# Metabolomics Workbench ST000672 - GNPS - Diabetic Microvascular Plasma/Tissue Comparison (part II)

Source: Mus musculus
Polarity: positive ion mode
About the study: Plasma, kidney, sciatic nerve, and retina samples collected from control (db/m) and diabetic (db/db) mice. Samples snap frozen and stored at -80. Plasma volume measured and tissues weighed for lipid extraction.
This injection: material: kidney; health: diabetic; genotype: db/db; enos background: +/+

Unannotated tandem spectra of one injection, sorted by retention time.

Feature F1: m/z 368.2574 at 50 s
'85.030','39'
'88.077','33'
'88.113','999'
'91.056','38'
'100.111','28'
'102.129','22'
'119.087','210'
'158.000','21'
'207.173','27'
'225.186','33'
'279.128','33'
'309.204','136'
'323.183','54'
'323.202','31'
'333.190','31'
'333.213','21'
'333.249','41'
'333.273','43'
'350.298','128'
'351.195','226'
'351.251','37'
'351.290','106'

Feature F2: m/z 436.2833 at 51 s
'88.114','389'
'100.113','166'
'100.124','24'
'149.019','63'
'332.167','9'
'359.183','18'
'376.043','28'
'376.147','28'
'376.262','9'
'376.269','19'
'391.282','21'
'401.189','14'
'419.297','10'
'436.285','999'

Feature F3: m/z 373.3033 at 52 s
'59.064','529'
'88.113','16'
'98.975','52'
'149.130','64'
'156.046','132'
'158.064','155'
'158.122','44'
'191.131','49'
'195.111','110'
'196.103','37'
'196.140','74'
'271.940','509'
'309.195','31'
'313.110','187'
'313.166','458'
'327.237','64'
'338.276','129'
'338.309','129'
'355.242','265'
'356.111','460'
'356.277','315'
'373.308','999'

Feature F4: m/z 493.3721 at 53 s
'60.088','6'
'88.114','12'
'101.112','5'
'102.129','235'
'175.010','5'
'184.076','7'
'185.074','6'
'268.081','18'
'308.207','7'
'321.026','6'
'331.126','6'
'335.123','9'
'363.161','6'
'364.175','19'
'370.017','6'
'392.247','10'
'394.256','12'
'395.105','19'
'420.239','7'
'433.120','7'
'433.154','29'
'433.190','10'
'433.243','7'
'451.157','69'
'452.325','5'
'476.306','33'
'493.373','999'

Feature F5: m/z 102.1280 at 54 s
'60.048','414'
'60.084','240'
'74.096','11'
'84.084','9'
'102.130','999'

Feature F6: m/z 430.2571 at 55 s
'88.081','20'
'88.114','767'
'100.111','16'
'100.115','16'
'102.129','63'
'309.191','69'
'334.189','19'
'377.318','30'
'395.311','72'
'413.296','32'
'430.256','999'

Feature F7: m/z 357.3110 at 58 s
'59.064','999'
'85.025','83'
'88.113','85'
'102.132','91'
'121.103','50'
'127.094','102'
'135.106','105'
'183.103','91'
'228.126','238'
'237.187','69'
'238.097','382'
'239.133','35'
'255.963','234'
'299.161','156'
'316.020','120'
'339.232','290'
'339.280','41'
'340.291','83'
'357.308','791'

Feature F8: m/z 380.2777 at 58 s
'88.114','999'
'102.129','94'
'119.087','64'
'195.126','73'
'215.952','20'
'231.119','21'
'259.946','22'
'279.098','96'
'320.188','25'
'327.244','33'
'345.268','26'
'363.147','26'
'363.167','74'
'363.194','26'
'363.311','152'
'380.281','751'

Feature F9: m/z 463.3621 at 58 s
'88.114','102'
'184.075','7'
'342.977','20'
'403.142','15'
'404.255','10'
'430.084','10'
'446.109','31'
'446.277','47'
'446.346','21'
'463.362','999'

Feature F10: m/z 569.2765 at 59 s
'59.063','80'
'125.007','7'
'184.073','119'
'185.075','35'
'268.077','5'
'428.286','6'
'428.312','29'
'478.353','24'
'551.339','58'
'567.447','15'
'569.274','999'

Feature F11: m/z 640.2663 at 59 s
'88.114','197'
'162.947','9'
'363.286','22'
'437.203','20'
'534.216','11'
'553.157','74'
'580.274','28'
'640.264','999'

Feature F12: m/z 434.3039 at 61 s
'59.061','109'
'88.115','439'
'100.113','277'
'102.126','80'
'109.105','99'
'332.117','57'
'374.107','61'
'416.208','193'
'434.309','999'

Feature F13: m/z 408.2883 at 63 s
'57.075','28'
'88.114','760'
'99.079','17'
'149.024','147'
'167.035','59'
'306.186','190'
'324.191','77'
'348.207','21'
'372.218','33'
'372.230','33'
'390.240','79'
'391.203','23'
'391.224','107'
'391.269','28'
'391.333','73'
'408.289','999'

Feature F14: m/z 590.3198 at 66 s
'146.981','48'
'313.270','12'
'385.273','40'
'407.255','101'
'531.242','405'
'590.316','999'

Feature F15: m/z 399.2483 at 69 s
'55.057','15'
'57.071','10'
'57.079','10'
'59.062','26'
'83.086','19'
'85.030','66'
'86.031','13'
'88.109','14'
'98.983','25'
'100.109','24'
'101.096','21'
'102.127','11'
'103.131','11'
'143.009','11'
'144.100','25'
'149.134','10'
'199.072','181'
'238.225','21'
'256.961','83'
'281.154','14'
'299.160','264'
'337.883','15'
'338.970','292'
'339.145','15'
'339.193','20'
'339.248','20'
'340.253','13'
'340.270','10'
'363.327','16'
'381.323','27'
'399.247','999'

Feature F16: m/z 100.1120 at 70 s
'53.043','44'
'55.058','999'
'83.088','786'
'100.115','791'

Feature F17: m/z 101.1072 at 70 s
'55.059','72'
'56.062','75'
'59.064','419'
'60.078','25'
'84.090','127'
'101.110','999'

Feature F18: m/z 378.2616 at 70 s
'55.059','23'
'83.091','113'
'88.085','30'
'88.114','170'
'100.113','999'
'201.039','22'
'256.962','479'
'257.965','441'
'258.971','51'
'279.093','547'
'295.134','126'
'295.167','54'
'333.180','269'
'343.185','195'
'343.227','39'
'360.202','80'
'361.197','80'
'361.310','40'
'378.257','729'

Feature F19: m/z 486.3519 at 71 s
'88.114','999'
'100.110','21'
'169.086','134'
'186.056','28'
'297.276','71'
'314.287','73'
'375.285','239'
'383.300','40'
'399.246','206'
'426.258','170'
'469.284','312'

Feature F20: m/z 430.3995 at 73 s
'55.060','24'
'59.064','543'
'60.074','38'
'60.082','13'
'81.072','15'
'85.031','15'
'88.114','480'
'97.100','32'
'100.113','221'
'102.125','174'
'121.099','36'
'145.057','20'
'163.119','42'
'165.160','63'
'300.296','57'
'339.196','90'
'377.319','238'
'412.287','100'
'413.270','100'
'413.346','233'
'430.396','999'

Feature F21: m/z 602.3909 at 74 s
'184.073','272'
'426.341','23'
'426.359','57'
'479.184','124'
'481.180','24'
'481.197','53'
'526.330','30'
'540.228','33'
'540.252','34'
'542.258','86'
'544.335','999'
'585.190','21'
'602.386','822'

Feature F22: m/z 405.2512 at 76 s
'57.072','28'
'207.134','45'
'241.021','11'
'291.192','76'
'291.208','41'
'303.179','279'
'308.124','8'
'321.185','9'
'322.198','17'
'342.253','13'
'345.072','9'
'375.249','358'
'405.253','999'

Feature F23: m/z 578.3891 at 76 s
'184.073','229'
'502.326','61'
'520.336','999'
'578.393','172'

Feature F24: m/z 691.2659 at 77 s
'59.062','54'
'594.392','22'
'691.270','999'

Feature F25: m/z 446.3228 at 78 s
'83.092','15'
'85.030','17'
'88.114','37'
'100.110','24'
'133.094','11'
'189.125','13'
'211.128','7'
'325.206','17'
'325.224','12'
'326.201','57'
'349.310','13'
'386.086','9'
'387.251','283'
'404.276','28'
'429.267','17'
'429.281','14'
'429.333','24'
'446.322','999'

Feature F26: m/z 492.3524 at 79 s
'88.114','176'
'100.112','8'
'102.128','11'
'184.074','7'
'251.042','51'
'303.177','35'
'303.194','12'
'307.103','44'
'307.126','9'
'321.206','6'
'335.284','12'
'337.279','32'
'363.174','181'
'375.253','16'
'391.167','6'
'391.298','13'
'405.247','102'
'419.233','93'
'432.155','9'
'474.279','11'
'475.295','198'
'492.352','999'

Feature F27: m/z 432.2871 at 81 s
'59.065','123'
'88.117','19'
'100.114','366'
'102.122','61'
'102.135','101'
'123.120','22'
'124.991','45'
'415.265','164'
'432.284','999'

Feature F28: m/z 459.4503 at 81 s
'59.061','42'
'88.113','756'
'121.064','59'
'133.086','31'
'279.171','406'
'316.191','481'
'341.182','225'
'399.177','999'
'399.225','216'
'399.256','216'
'441.333','114'
'442.313','540'
'459.457','522'

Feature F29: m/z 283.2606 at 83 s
'69.072','101'
'81.065','110'
'84.079','168'
'87.050','171'
'88.115','115'
'102.970','999'
'114.961','906'
'157.097','76'
'157.130','229'
'162.989','623'
'163.029','934'
'171.028','239'
'171.108','239'
'183.110','248'
'189.169','168'
'197.108','257'
'199.106','86'
'209.197','88'
'223.084','182'
'224.139','274'
'227.085','276'
'241.169','284'
'247.239','288'
'253.093','388'
'265.202','497'
'265.216','99'
'265.253','199'
'283.262','616'

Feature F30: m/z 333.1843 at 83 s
'83.052','30'
'91.052','16'
'98.991','8'
'119.088','87'
'129.068','9'
'142.088','10'
'149.063','15'
'155.081','10'
'157.108','92'
'176.989','54'
'179.095','87'
'181.097','33'
'194.103','85'
'194.908','46'
'196.126','51'
'197.092','34'
'199.169','23'
'209.134','124'
'211.150','36'
'227.131','25'
'254.999','59'
'255.136','351'
'272.929','13'
'273.179','54'
'333.189','999'

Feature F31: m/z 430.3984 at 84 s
'59.063','273'
'83.088','14'
'85.028','18'
'88.114','63'
'100.112','38'
'102.129','42'
'123.119','7'
'125.092','7'
'184.079','8'
'233.145','9'
'233.158','53'
'272.182','10'
'310.207','22'
'341.178','23'
'354.336','23'
'395.319','6'
'413.283','44'
'413.330','41'
'415.241','6'
'430.401','999'

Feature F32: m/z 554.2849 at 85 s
'184.074','226'
'354.286','23'
'413.267','999'
'478.337','35'
'496.335','854'
'554.285','797'

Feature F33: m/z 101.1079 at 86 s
'55.055','80'
'55.069','38'
'56.059','120'
'59.064','181'
'60.088','10'
'84.090','130'
'101.109','999'

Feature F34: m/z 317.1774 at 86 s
'98.980','80'
'98.990','27'
'119.019','19'
'154.933','55'
'196.918','125'
'209.088','51'
'213.240','39'
'255.228','57'
'256.966','451'
'283.109','15'
'300.275','46'
'317.174','999'

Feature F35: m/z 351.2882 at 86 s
'67.052','102'
'81.071','141'
'82.072','113'
'83.089','114'
'93.070','60'
'119.088','68'
'127.085','35'
'135.119','109'
'147.111','38'
'157.103','157'
'197.128','132'
'235.206','609'
'256.132','150'
'268.125','256'
'291.119','373'
'293.200','54'
'305.288','164'
'333.258','171'
'333.277','786'
'333.290','627'
'334.191','999'
'334.258','171'
'334.269','114'

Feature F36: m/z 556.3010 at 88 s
'133.085','38'
'177.111','34'
'184.070','52'
'356.304','29'
'371.225','172'
'415.282','999'
'497.343','65'
'498.348','233'
'539.410','50'
'556.299','750'

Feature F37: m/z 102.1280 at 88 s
'58.068','21'
'60.048','433'
'60.084','280'
'74.101','13'
'102.130','999'

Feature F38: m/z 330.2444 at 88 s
'59.062','37'
'65.039','21'
'88.110','40'
'91.056','565'
'93.073','19'
'98.985','135'
'125.131','22'
'149.023','894'
'174.989','60'
'205.081','249'
'205.094','77'
'239.072','90'
'270.192','32'
'295.227','33'
'295.262','83'
'313.141','663'
'313.218','23'
'313.249','46'
'330.240','999'

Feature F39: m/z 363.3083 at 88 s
'59.064','258'
'91.060','58'
'100.112','122'
'169.105','238'
'195.047','85'
'195.124','682'
'198.974','172'
'220.063','362'
'242.953','619'
'242.981','999'
'244.909','191'
'267.138','299'
'268.144','600'
'303.251','213'
'328.201','332'
'346.176','114'
'346.212','114'

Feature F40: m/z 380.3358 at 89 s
'57.074','20'
'88.112','22'
'89.063','45'
'99.118','21'
'102.128','43'
'107.073','21'
'133.089','51'
'177.112','50'
'195.120','123'
'195.135','40'
'259.950','46'
'279.095','55'
'279.124','22'
'297.189','44'
'363.309','999'
'380.337','393'
